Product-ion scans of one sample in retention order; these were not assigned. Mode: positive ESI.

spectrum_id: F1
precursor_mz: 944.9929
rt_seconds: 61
mz_values: [184.068, 537.774, 718.612, 745.898, 747.769, 789.203, 794.798, 836.704, 929.395, 944.990]
intensity_values: [48, 37, 42, 29, 35, 50, 42, 50, 33, 100]

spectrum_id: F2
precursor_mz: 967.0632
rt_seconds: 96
mz_values: [107.965, 292.923, 501.691, 843.706, 921.729, 922.013, 922.267, 923.004, 923.089, 924.002]
intensity_values: [15, 9, 10, 11, 11, 100, 11, 11, 11, 11]

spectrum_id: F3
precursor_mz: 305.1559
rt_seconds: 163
mz_values: [120.084, 132.085, 149.011, 161.059, 175.086, 200.884, 204.852, 280.923, 280.946, 305.154]
intensity_values: [15, 18, 18, 21, 19, 15, 15, 17, 16, 100]

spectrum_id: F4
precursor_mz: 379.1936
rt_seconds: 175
mz_values: [157.103, 171.065, 191.097, 219.094, 240.938, 255.981, 260.962, 266.928, 287.097, 379.189]
intensity_values: [18, 14, 15, 17, 14, 17, 22, 14, 16, 100]

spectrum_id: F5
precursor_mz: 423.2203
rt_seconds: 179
mz_values: [102.052, 231.009, 258.150, 278.171, 292.886, 295.179, 319.151, 380.169, 401.914, 423.221]
intensity_values: [13, 13, 15, 14, 13, 14, 13, 12, 13, 100]

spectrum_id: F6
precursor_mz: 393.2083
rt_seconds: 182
mz_values: [233.937, 244.134, 248.105, 272.028, 324.184, 328.801, 329.205, 349.168, 383.136, 393.209]
intensity_values: [13, 9, 10, 13, 11, 10, 12, 10, 14, 100]

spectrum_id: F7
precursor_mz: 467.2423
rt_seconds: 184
mz_values: [131.006, 185.106, 189.105, 199.977, 236.097, 350.411, 356.119, 368.170, 389.704, 467.247]
intensity_values: [14, 15, 13, 14, 16, 17, 14, 13, 15, 100]

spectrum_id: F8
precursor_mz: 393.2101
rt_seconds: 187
mz_values: [110.074, 151.999, 195.076, 241.130, 266.854, 272.169, 293.015, 346.025, 370.147, 393.212]
intensity_values: [21, 19, 19, 19, 20, 20, 18, 22, 21, 100]

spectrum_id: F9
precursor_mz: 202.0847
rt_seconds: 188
mz_values: [101.948, 115.054, 140.955, 142.063, 143.072, 145.051, 156.978, 160.072, 170.056, 176.983]
intensity_values: [65, 63, 27, 33, 99, 100, 27, 38, 37, 38]

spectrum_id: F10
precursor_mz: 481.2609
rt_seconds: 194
mz_values: [136.072, 191.089, 223.080, 235.138, 298.890, 313.206, 335.059, 356.138, 385.054, 481.261]
intensity_values: [7, 7, 8, 7, 6, 7, 6, 6, 8, 100]

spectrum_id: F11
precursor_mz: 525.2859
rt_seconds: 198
mz_values: [158.969, 217.081, 262.109, 291.070, 300.020, 306.908, 375.430, 415.208, 510.174, 525.284]
intensity_values: [10, 8, 8, 8, 7, 8, 9, 8, 8, 100]

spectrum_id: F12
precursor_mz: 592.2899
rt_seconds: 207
mz_values: [228.131, 244.088, 341.167, 467.714, 476.227, 476.722, 477.227, 532.757, 533.760, 584.290]
intensity_values: [37, 36, 21, 29, 100, 59, 23, 36, 23, 22]

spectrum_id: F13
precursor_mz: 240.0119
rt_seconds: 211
mz_values: [133.075, 143.060, 145.075, 146.071, 160.086, 161.095, 162.096, 224.989, 226.987, 240.012]
intensity_values: [19, 28, 23, 100, 55, 79, 17, 41, 41, 56]

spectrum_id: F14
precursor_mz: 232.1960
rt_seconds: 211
mz_values: [102.042, 133.114, 160.930, 188.913, 209.192, 210.185, 217.189, 223.192, 224.195, 232.197]
intensity_values: [20, 22, 19, 23, 83, 28, 38, 99, 34, 100]

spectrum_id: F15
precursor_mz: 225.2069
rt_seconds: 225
mz_values: [92.062, 101.950, 119.962, 125.124, 126.965, 202.186, 208.207, 210.188, 216.202, 225.207]
intensity_values: [13, 14, 17, 14, 15, 21, 21, 23, 24, 100]

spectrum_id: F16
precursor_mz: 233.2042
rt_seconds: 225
mz_values: [163.025, 170.958, 196.185, 201.200, 210.202, 211.207, 215.192, 224.196, 226.180, 231.202]
intensity_values: [21, 21, 39, 19, 100, 17, 19, 39, 21, 20]

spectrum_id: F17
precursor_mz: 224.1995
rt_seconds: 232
mz_values: [101.950, 119.958, 196.176, 200.950, 209.202, 210.190, 215.190, 216.198, 222.183, 224.198]
intensity_values: [62, 19, 20, 21, 24, 18, 20, 28, 23, 100]

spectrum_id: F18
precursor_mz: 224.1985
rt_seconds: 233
mz_values: [96.081, 101.950, 143.991, 154.144, 180.180, 208.205, 210.183, 216.202, 222.185, 224.199]
intensity_values: [7, 6, 8, 5, 5, 7, 9, 8, 10, 100]

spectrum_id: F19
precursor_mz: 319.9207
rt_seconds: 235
mz_values: [160.085, 223.982, 239.005, 239.995, 241.002, 302.897, 304.897, 306.894, 317.924, 319.921]
intensity_values: [58, 29, 67, 28, 44, 43, 54, 36, 35, 100]

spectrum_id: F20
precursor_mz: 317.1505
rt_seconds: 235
mz_values: [122.057, 135.069, 148.076, 160.087, 166.088, 194.079, 195.083, 239.003, 241.001, 302.900]
intensity_values: [33, 39, 58, 58, 36, 89, 35, 100, 33, 53]

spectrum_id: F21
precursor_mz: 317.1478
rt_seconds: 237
mz_values: [148.072, 160.086, 210.990, 223.981, 237.999, 239.004, 239.995, 241.004, 302.901, 304.896]
intensity_values: [12, 63, 16, 11, 21, 100, 19, 60, 15, 20]

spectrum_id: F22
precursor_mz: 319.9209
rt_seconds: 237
mz_values: [160.087, 223.980, 237.998, 239.005, 239.995, 241.003, 304.896, 306.894, 317.922, 319.921]
intensity_values: [70, 17, 28, 52, 40, 59, 29, 11, 42, 100]

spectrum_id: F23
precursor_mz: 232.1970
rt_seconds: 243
mz_values: [138.127, 194.192, 195.178, 196.171, 206.189, 208.204, 209.195, 210.186, 223.193, 224.199]
intensity_values: [4, 4, 9, 5, 4, 8, 100, 12, 34, 4]

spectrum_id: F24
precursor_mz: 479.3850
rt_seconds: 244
mz_values: [222.187, 250.937, 343.169, 425.351, 443.363, 444.371, 448.829, 461.373, 462.383, 479.386]
intensity_values: [5, 5, 5, 7, 25, 5, 6, 36, 22, 100]

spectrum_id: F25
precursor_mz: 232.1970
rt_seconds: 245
mz_values: [98.094, 168.139, 194.185, 195.179, 196.168, 208.206, 209.194, 210.185, 223.192, 224.198]
intensity_values: [10, 11, 10, 12, 19, 14, 100, 24, 48, 22]

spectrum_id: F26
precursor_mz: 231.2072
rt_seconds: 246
mz_values: [196.170, 206.188, 208.198, 209.193, 210.186, 217.192, 222.207, 223.192, 224.200, 231.208]
intensity_values: [3, 3, 4, 12, 6, 4, 5, 10, 12, 100]

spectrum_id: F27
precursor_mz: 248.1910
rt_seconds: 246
mz_values: [117.102, 132.111, 173.131, 221.176, 225.188, 226.194, 228.180, 229.207, 239.185, 240.191]
intensity_values: [11, 11, 11, 12, 40, 12, 12, 14, 100, 20]

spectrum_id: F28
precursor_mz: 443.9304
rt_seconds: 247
mz_values: [113.074, 198.087, 200.070, 314.966, 409.479, 413.884, 414.890, 427.390, 428.909, 429.908]
intensity_values: [11, 13, 8, 9, 9, 85, 18, 9, 100, 10]

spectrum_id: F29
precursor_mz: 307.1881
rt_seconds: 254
mz_values: [96.053, 107.045, 109.064, 109.103, 121.066, 168.095, 179.080, 183.003, 191.136, 206.946]
intensity_values: [18, 18, 19, 100, 18, 17, 16, 17, 20, 17]

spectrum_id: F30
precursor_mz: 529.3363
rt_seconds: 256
mz_values: [107.090, 131.130, 139.046, 163.147, 256.137, 274.074, 334.225, 426.298, 444.655, 485.346]
intensity_values: [14, 49, 14, 14, 14, 14, 16, 19, 13, 100]

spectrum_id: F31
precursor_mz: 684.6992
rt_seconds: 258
mz_values: [173.096, 224.198, 409.240, 502.815, 516.224, 523.252, 530.176, 615.226, 639.697, 661.821]
intensity_values: [17, 100, 20, 21, 17, 15, 20, 17, 18, 17]

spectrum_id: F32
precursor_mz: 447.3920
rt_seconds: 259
mz_values: [147.122, 220.168, 222.183, 224.197, 238.218, 316.019, 374.189, 425.129, 432.235, 447.393]
intensity_values: [7, 8, 8, 12, 10, 7, 7, 7, 8, 100]

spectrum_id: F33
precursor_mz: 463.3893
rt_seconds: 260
mz_values: [153.053, 186.057, 195.118, 257.116, 281.139, 284.906, 427.354, 445.377, 446.386, 463.390]
intensity_values: [8, 9, 8, 9, 8, 8, 10, 32, 12, 100]

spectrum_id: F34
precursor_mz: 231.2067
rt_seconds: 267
mz_values: [96.082, 133.135, 139.135, 208.207, 210.181, 217.203, 222.219, 223.193, 224.199, 231.208]
intensity_values: [9, 5, 5, 6, 9, 8, 13, 5, 12, 100]

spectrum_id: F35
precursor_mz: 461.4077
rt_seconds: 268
mz_values: [123.042, 171.125, 195.074, 198.138, 244.149, 278.959, 305.259, 432.304, 445.378, 461.413]
intensity_values: [21, 20, 21, 21, 22, 23, 22, 37, 30, 100]

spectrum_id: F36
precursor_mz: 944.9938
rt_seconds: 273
mz_values: [111.091, 296.997, 569.116, 727.812, 736.838, 743.737, 847.266, 852.714, 882.344, 941.526]
intensity_values: [100, 65, 74, 61, 61, 61, 61, 65, 61, 75]

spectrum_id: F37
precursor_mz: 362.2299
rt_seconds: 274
mz_values: [121.107, 135.079, 146.943, 194.083, 210.110, 248.083, 250.115, 252.086, 253.120, 362.229]
intensity_values: [21, 19, 22, 24, 21, 20, 22, 26, 27, 100]

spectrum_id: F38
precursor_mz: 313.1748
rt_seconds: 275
mz_values: [106.061, 179.093, 183.093, 194.096, 196.113, 209.078, 223.931, 224.107, 237.031, 279.956]
intensity_values: [19, 21, 20, 44, 44, 29, 25, 100, 21, 20]

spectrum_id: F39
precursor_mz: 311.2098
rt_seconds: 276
mz_values: [101.953, 105.067, 181.087, 194.096, 195.099, 196.089, 196.111, 224.107, 225.109, 226.105]
intensity_values: [8, 7, 12, 94, 35, 7, 16, 100, 20, 10]

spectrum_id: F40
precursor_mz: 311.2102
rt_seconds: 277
mz_values: [105.069, 107.053, 139.121, 153.019, 194.094, 195.094, 196.053, 196.112, 221.946, 224.105]
intensity_values: [18, 18, 20, 18, 100, 35, 25, 48, 20, 83]

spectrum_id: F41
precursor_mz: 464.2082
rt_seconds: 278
mz_values: [318.172, 342.207, 351.157, 378.214, 388.211, 389.216, 402.210, 420.219, 423.172, 464.211]
intensity_values: [13, 22, 14, 15, 100, 30, 12, 25, 13, 55]

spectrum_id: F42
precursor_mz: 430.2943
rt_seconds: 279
mz_values: [112.111, 121.068, 176.139, 326.283, 358.094, 367.899, 370.271, 371.273, 417.040, 430.296]
intensity_values: [16, 11, 10, 16, 10, 10, 26, 13, 10, 100]

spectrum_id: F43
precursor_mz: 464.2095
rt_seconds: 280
mz_values: [65.066, 278.105, 279.058, 308.201, 342.198, 378.208, 388.211, 389.210, 420.222, 464.204]
intensity_values: [25, 24, 24, 26, 32, 24, 100, 33, 30, 42]

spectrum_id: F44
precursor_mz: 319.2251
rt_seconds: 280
mz_values: [149.086, 177.074, 190.086, 195.088, 195.149, 203.062, 228.227, 272.202, 300.193, 301.195]
intensity_values: [35, 47, 38, 28, 23, 22, 31, 47, 100, 25]

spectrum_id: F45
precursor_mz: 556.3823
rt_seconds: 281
mz_values: [192.042, 270.193, 275.245, 303.229, 399.186, 463.343, 504.260, 538.376, 539.374, 556.384]
intensity_values: [13, 11, 11, 13, 11, 13, 12, 100, 51, 60]

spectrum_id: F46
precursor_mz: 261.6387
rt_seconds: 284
mz_values: [92.051, 137.049, 138.013, 147.035, 174.923, 200.938, 211.928, 212.099, 229.104, 232.209]
intensity_values: [64, 67, 93, 69, 77, 98, 64, 100, 78, 75]

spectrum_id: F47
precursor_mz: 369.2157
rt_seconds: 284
mz_values: [140.113, 181.087, 192.912, 194.096, 195.099, 196.110, 224.107, 225.110, 226.117]
intensity_values: [4, 5, 3, 39, 8, 10, 100, 23, 4]

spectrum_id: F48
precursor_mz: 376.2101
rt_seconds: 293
mz_values: [95.086, 114.136, 216.177, 220.092, 242.020, 266.101, 316.196, 330.202, 331.211, 376.212]
intensity_values: [7, 13, 10, 15, 7, 27, 9, 21, 10, 100]

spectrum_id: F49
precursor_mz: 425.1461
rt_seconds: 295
mz_values: [133.105, 170.057, 183.108, 186.063, 223.093, 224.067, 232.084, 242.081, 270.196, 280.049]
intensity_values: [15, 16, 14, 12, 14, 100, 14, 21, 14, 13]

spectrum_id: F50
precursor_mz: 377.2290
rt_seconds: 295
mz_values: [115.042, 148.115, 173.128, 266.116, 266.142, 285.269, 311.284, 312.941, 316.229, 344.221]
intensity_values: [61, 55, 63, 54, 100, 63, 95, 59, 78, 63]

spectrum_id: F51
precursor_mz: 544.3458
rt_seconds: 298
mz_values: [139.055, 144.099, 158.972, 377.253, 395.474, 417.211, 512.326, 513.320, 524.355, 544.348]
intensity_values: [8, 7, 8, 7, 9, 7, 40, 13, 7, 100]

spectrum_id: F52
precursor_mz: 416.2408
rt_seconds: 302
mz_values: [70.076, 154.062, 216.944, 241.934, 301.110, 366.019, 387.291, 403.196, 406.712, 416.244]
intensity_values: [17, 20, 18, 20, 19, 17, 17, 17, 17, 100]

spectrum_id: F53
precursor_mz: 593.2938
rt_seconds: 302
mz_values: [123.080, 215.110, 228.117, 228.174, 349.016, 355.185, 393.856, 432.879, 512.064, 593.290]
intensity_values: [20, 21, 16, 20, 19, 17, 16, 16, 18, 100]

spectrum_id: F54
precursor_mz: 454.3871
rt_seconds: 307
mz_values: [99.082, 136.042, 137.032, 149.130, 223.128, 237.114, 253.019, 365.102, 436.379, 454.385]
intensity_values: [16, 100, 18, 18, 21, 15, 16, 24, 16, 20]

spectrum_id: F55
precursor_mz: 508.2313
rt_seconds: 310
mz_values: [148.112, 149.113, 176.034, 177.033, 225.118, 237.230, 355.191, 359.692, 360.848, 490.248]
intensity_values: [63, 19, 100, 13, 12, 12, 12, 14, 12, 13]

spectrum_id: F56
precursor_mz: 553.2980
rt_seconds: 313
mz_values: [145.049, 223.110, 236.183, 258.062, 259.121, 332.041, 435.205, 498.492, 551.279, 553.299]
intensity_values: [12, 12, 12, 12, 12, 11, 12, 11, 34, 100]

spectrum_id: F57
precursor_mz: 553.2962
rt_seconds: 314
mz_values: [211.150, 381.179, 397.713, 429.793, 465.269, 520.258, 534.209, 551.284, 551.361, 553.299]
intensity_values: [17, 18, 18, 18, 18, 19, 19, 43, 17, 100]

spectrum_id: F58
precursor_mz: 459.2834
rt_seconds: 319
mz_values: [114.127, 114.151, 131.049, 170.117, 197.055, 232.099, 252.004, 300.152, 370.196, 418.187]
intensity_values: [100, 22, 40, 34, 18, 17, 20, 39, 19, 18]

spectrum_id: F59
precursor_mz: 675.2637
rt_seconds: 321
mz_values: [197.973, 290.148, 324.209, 383.202, 646.214, 657.220, 657.261, 672.386, 673.390, 675.270]
intensity_values: [10, 10, 13, 14, 10, 13, 15, 11, 11, 100]

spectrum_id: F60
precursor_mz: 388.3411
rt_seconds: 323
mz_values: [107.085, 125.015, 216.083, 233.043, 241.109, 275.135, 311.142, 324.324, 342.207, 343.207]
intensity_values: [11, 12, 12, 10, 11, 11, 10, 100, 20, 15]

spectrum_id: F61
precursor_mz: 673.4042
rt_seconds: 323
mz_values: [273.147, 327.140, 330.187, 339.650, 382.213, 448.248, 519.302, 520.303, 671.327, 673.409]
intensity_values: [18, 15, 19, 15, 24, 23, 15, 18, 62, 100]

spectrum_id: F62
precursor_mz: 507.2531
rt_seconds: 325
mz_values: [133.110, 169.077, 214.917, 263.222, 373.193, 473.322, 474.319, 475.307, 505.342, 507.256]
intensity_values: [21, 25, 22, 21, 25, 82, 44, 25, 69, 100]

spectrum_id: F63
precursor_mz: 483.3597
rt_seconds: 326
mz_values: [95.086, 107.088, 113.043, 197.203, 198.206, 281.258, 282.259, 283.261, 451.335, 452.338]
intensity_values: [9, 9, 14, 23, 10, 100, 34, 8, 57, 18]

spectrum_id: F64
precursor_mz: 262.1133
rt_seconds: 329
mz_values: [91.057, 98.974, 109.103, 110.014, 112.989, 131.001, 149.011, 156.036, 167.022, 203.020]
intensity_values: [24, 27, 37, 26, 32, 100, 78, 48, 36, 29]

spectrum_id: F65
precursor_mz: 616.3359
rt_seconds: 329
mz_values: [185.128, 230.149, 426.271, 496.268, 497.272, 498.272, 508.257, 549.304, 587.228, 614.363]
intensity_values: [12, 18, 11, 100, 24, 20, 12, 11, 11, 12]

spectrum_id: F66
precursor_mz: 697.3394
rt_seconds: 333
mz_values: [189.124, 280.080, 314.126, 341.215, 342.875, 511.691, 534.815, 589.459, 604.856, 697.343]
intensity_values: [13, 13, 14, 15, 15, 13, 13, 15, 14, 100]

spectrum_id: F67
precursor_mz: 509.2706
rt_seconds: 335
mz_values: [141.985, 142.085, 164.109, 225.113, 271.094, 329.653, 334.131, 507.270, 507.391, 509.270]
intensity_values: [14, 15, 18, 14, 16, 14, 14, 23, 20, 100]

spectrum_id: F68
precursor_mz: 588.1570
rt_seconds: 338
mz_values: [121.065, 129.048, 148.082, 154.077, 175.007, 193.015, 204.102, 338.921, 346.162, 586.404]
intensity_values: [90, 23, 20, 25, 31, 32, 100, 20, 21, 24]

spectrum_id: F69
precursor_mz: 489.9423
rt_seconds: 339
mz_values: [136.119, 215.179, 223.155, 233.186, 376.692, 377.189, 422.275, 441.748, 467.202, 488.309]
intensity_values: [37, 100, 24, 51, 38, 22, 34, 24, 22, 27]

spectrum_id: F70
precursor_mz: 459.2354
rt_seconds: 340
mz_values: [119.085, 135.078, 147.062, 173.101, 221.075, 356.931, 365.163, 385.189, 386.110, 459.235]
intensity_values: [17, 8, 4, 4, 7, 4, 4, 8, 4, 100]

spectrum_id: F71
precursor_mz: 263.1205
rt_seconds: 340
mz_values: [121.099, 131.000, 140.985, 147.031, 149.012, 156.033, 191.021, 201.009, 203.023, 261.128]
intensity_values: [32, 100, 27, 51, 53, 32, 54, 31, 49, 83]

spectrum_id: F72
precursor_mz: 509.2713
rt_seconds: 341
mz_values: [155.022, 206.091, 277.190, 282.145, 293.132, 347.215, 409.104, 440.282, 507.299, 509.275]
intensity_values: [6, 6, 7, 6, 6, 6, 6, 6, 6, 100]

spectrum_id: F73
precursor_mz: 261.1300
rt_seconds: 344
mz_values: [98.977, 100.990, 110.976, 112.992, 117.070, 119.018, 131.001, 149.012, 160.991, 177.011]
intensity_values: [17, 15, 19, 51, 17, 20, 100, 54, 14, 26]

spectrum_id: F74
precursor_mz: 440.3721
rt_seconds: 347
mz_values: [158.092, 231.151, 348.324, 356.280, 357.270, 404.349, 405.351, 422.361, 423.364, 440.373]
intensity_values: [13, 13, 20, 36, 21, 35, 17, 54, 34, 100]

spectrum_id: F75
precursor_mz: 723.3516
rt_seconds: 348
mz_values: [202.079, 203.096, 251.155, 456.326, 477.687, 643.352, 689.457, 702.841, 703.351, 723.355]
intensity_values: [20, 22, 21, 19, 20, 19, 25, 22, 24, 100]

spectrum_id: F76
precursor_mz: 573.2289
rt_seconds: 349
mz_values: [142.935, 246.121, 265.137, 275.172, 310.173, 341.060, 344.043, 419.195, 502.882, 573.231]
intensity_values: [13, 13, 15, 16, 14, 14, 16, 14, 14, 100]

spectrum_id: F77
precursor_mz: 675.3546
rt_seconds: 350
mz_values: [135.120, 416.243, 418.162, 513.303, 567.522, 635.823, 642.318, 655.111, 672.406, 675.358]
intensity_values: [7, 7, 7, 10, 8, 9, 7, 7, 9, 100]

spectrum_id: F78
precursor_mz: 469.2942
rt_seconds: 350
mz_values: [137.061, 177.090, 189.092, 203.107, 205.122, 231.101, 231.136, 232.101, 245.116, 273.146]
intensity_values: [21, 21, 29, 26, 21, 100, 20, 19, 34, 24]

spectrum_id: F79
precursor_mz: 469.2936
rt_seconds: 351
mz_values: [105.073, 107.051, 149.130, 177.090, 179.067, 189.091, 203.103, 231.099, 231.137, 245.119]
intensity_values: [27, 31, 26, 30, 28, 34, 38, 100, 28, 26]

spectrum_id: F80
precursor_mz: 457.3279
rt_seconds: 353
mz_values: [98.949, 109.102, 148.082, 185.011, 237.112, 287.030, 316.036, 337.165, 455.225, 457.327]
intensity_values: [20, 20, 20, 21, 33, 26, 20, 49, 54, 100]

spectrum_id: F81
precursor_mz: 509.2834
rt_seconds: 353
mz_values: [92.070, 235.101, 236.146, 259.207, 277.143, 360.795, 410.251, 428.249, 507.241, 509.279]
intensity_values: [27, 21, 21, 32, 21, 22, 25, 25, 25, 100]

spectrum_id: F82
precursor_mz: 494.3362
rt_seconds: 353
mz_values: [104.108, 105.114, 144.100, 171.088, 184.070, 185.072, 236.148, 405.261, 477.326, 492.250]
intensity_values: [100, 34, 72, 41, 67, 59, 47, 44, 33, 33]

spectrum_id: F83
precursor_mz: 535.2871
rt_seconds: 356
mz_values: [104.108, 132.102, 133.103, 163.152, 217.108, 239.233, 311.174, 493.292, 533.142, 535.290]
intensity_values: [63, 62, 44, 24, 24, 25, 24, 31, 27, 100]

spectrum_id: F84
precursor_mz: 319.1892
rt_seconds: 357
mz_values: [121.097, 123.046, 125.025, 145.100, 147.117, 161.094, 183.067, 203.104, 209.080, 210.082]
intensity_values: [19, 21, 27, 20, 22, 21, 17, 20, 100, 30]

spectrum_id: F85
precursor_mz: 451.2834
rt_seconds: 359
mz_values: [95.084, 161.133, 189.088, 190.103, 205.123, 231.101, 356.278, 365.163, 418.369, 436.375]
intensity_values: [35, 48, 100, 36, 35, 88, 41, 36, 36, 65]

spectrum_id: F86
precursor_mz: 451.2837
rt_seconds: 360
mz_values: [95.086, 137.063, 163.147, 170.115, 219.177, 245.114, 356.283, 362.339, 416.342, 436.383]
intensity_values: [27, 25, 26, 24, 23, 32, 61, 28, 26, 100]

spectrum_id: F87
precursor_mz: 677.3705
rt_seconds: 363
mz_values: [147.120, 166.086, 324.994, 336.934, 345.213, 394.192, 420.323, 445.231, 515.333, 677.374]
intensity_values: [6, 6, 6, 6, 6, 6, 6, 5, 8, 100]

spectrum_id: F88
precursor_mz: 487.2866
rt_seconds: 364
mz_values: [107.088, 169.087, 182.062, 311.107, 322.195, 359.232, 383.198, 431.252, 485.308, 487.290]
intensity_values: [12, 12, 13, 12, 13, 13, 23, 18, 20, 100]

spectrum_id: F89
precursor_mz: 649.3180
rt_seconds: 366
mz_values: [296.142, 509.241, 510.240, 535.260, 536.259, 537.233, 563.250, 564.256, 565.248, 581.266]
intensity_values: [11, 10, 12, 29, 14, 43, 100, 44, 18, 10]

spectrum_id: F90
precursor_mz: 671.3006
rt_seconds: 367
mz_values: [313.185, 338.686, 385.234, 403.284, 444.261, 537.310, 601.221, 637.374, 669.117, 671.304]
intensity_values: [6, 8, 7, 9, 7, 7, 11, 7, 10, 100]

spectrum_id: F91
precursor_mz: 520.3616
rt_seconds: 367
mz_values: [98.977, 155.082, 231.104, 236.149, 415.283, 431.277, 432.285, 436.760, 518.350, 520.362]
intensity_values: [13, 14, 24, 75, 24, 79, 25, 15, 15, 100]

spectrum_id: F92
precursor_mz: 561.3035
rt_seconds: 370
mz_values: [104.108, 105.113, 132.103, 210.049, 293.203, 307.163, 359.213, 397.696, 435.700, 561.303]
intensity_values: [51, 6, 17, 4, 4, 7, 4, 4, 4, 100]

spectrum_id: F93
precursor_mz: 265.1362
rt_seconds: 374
mz_values: [98.984, 99.003, 107.010, 128.023, 131.002, 143.009, 149.008, 156.033, 177.075, 182.933]
intensity_values: [100, 16, 17, 17, 40, 17, 31, 36, 16, 17]

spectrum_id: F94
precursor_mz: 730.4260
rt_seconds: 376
mz_values: [226.949, 415.343, 510.269, 554.329, 624.880, 712.399, 716.432, 722.442, 723.434, 724.441]
intensity_values: [17, 12, 14, 11, 12, 12, 11, 100, 38, 16]

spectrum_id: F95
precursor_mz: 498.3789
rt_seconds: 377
mz_values: [104.108, 159.080, 174.090, 184.074, 236.150, 237.155, 314.274, 424.920, 496.348, 498.381]
intensity_values: [24, 7, 7, 19, 56, 15, 11, 7, 8, 100]

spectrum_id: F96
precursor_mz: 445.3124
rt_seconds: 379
mz_values: [95.090, 196.123, 237.117, 237.151, 331.160, 339.166, 351.011, 424.384, 427.320, 445.314]
intensity_values: [26, 20, 19, 18, 22, 18, 20, 21, 18, 100]

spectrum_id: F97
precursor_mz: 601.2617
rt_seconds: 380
mz_values: [109.105, 155.015, 191.061, 301.200, 332.993, 339.181, 369.683, 441.280, 465.220, 601.262]
intensity_values: [10, 11, 10, 10, 11, 10, 10, 14, 10, 100]

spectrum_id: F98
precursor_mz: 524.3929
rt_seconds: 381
mz_values: [104.108, 184.073, 236.149, 237.151, 298.196, 371.193, 426.236, 428.230, 522.382, 524.395]
intensity_values: [16, 26, 70, 17, 11, 12, 29, 11, 53, 100]

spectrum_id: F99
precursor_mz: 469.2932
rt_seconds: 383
mz_values: [137.060, 161.131, 189.091, 203.107, 203.180, 205.122, 219.173, 231.100, 232.104, 245.117]
intensity_values: [41, 27, 58, 50, 23, 21, 28, 100, 23, 20]

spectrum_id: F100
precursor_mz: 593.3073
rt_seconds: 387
mz_values: [190.070, 282.980, 473.269, 474.272, 533.287, 533.334, 551.298, 552.304, 553.298, 593.312]
intensity_values: [18, 20, 29, 17, 16, 14, 32, 17, 15, 100]

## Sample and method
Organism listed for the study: Scleractinia
Acquired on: maXis
Preparation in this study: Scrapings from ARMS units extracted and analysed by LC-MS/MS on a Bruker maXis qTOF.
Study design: Scrapings from autonomous reef monitoring structures (ARMS) deployed around Papua New Guinea along a known pH gradient were profiled by LC-MS. The study aims to relate the metabolomes of the reef communities to the pH gradient.
Material: ARMS unit scrapings
Method: maXis qTOF LC-MS
Setting: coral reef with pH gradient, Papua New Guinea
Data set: Papua New Guinea pH gradient ARMS
Keywords: marine, coral, ARMS
